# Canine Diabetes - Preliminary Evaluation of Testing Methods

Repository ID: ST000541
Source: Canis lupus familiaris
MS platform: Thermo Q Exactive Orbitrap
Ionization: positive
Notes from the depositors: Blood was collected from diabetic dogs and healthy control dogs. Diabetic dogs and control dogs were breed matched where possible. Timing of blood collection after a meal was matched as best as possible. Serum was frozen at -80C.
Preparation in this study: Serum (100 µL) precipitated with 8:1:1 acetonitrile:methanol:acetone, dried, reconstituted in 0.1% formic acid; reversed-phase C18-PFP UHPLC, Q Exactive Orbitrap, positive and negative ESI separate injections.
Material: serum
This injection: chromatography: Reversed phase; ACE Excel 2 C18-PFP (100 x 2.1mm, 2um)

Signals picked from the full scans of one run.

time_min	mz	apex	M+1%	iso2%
0.81	125.023	2.4e5	-	-
0.81	262.114	2.3e5	-	-
0.81	129.023	1.9e5	-	-
0.81	137.526	1.3e6	-	-
0.81	113.023	4.8e5	-	-
0.81	115.087	3.5e5	-	-
0.82	115.075	8.1e5	-	-
0.82	243.003	7.0e5	-	-
0.82	143.106	5.2e5	-	-
0.82	243.183	2.7e5	-	-
0.82	106.050	2.4e5	-	-
0.82	260.058	1.8e5	-	-
0.82	81.521	5.1e5	-	-
0.82	177.087	4.3e5	-	-
0.82	119.516	3.4e5	-	-
0.82	113.096	2.8e5	-	-
0.82	136.507	2.7e5	-	-
0.82	258.975	1.7e5	-	-
0.82	173.042	5.8e5	-	-
0.83	129.055	1.3e6	-	-
0.83	187.057	1.1e6	-	-
0.83	191.102	5.9e5	-	-
0.83	111.055	4.8e5	-	-
0.83	143.041	3.0e5	-	-
0.83	89.034	3.0e5	-	-
0.83	131.070	2.9e5	-	-
0.83	156.026	2.4e5	-	-
0.83	140.538	2.1e5	-	-
0.83	275.134	9.4e5	-	-
0.83	182.102	5.1e5	-	-
0.83	91.027	3.3e5	-	-
0.83	233.062	3.1e5	-	-
0.83	246.180	2.9e5	-	-
0.83	124.525	2.8e5	-	-
0.83	249.027	2.2e5	-	-
0.83	168.086	2.2e5	-	-
0.83	266.123	5.3e5	-	-
0.83	131.533	5.2e5	-	-
0.83	280.994	2.2e5	-	-
0.84	226.055	9.5e5	-	-
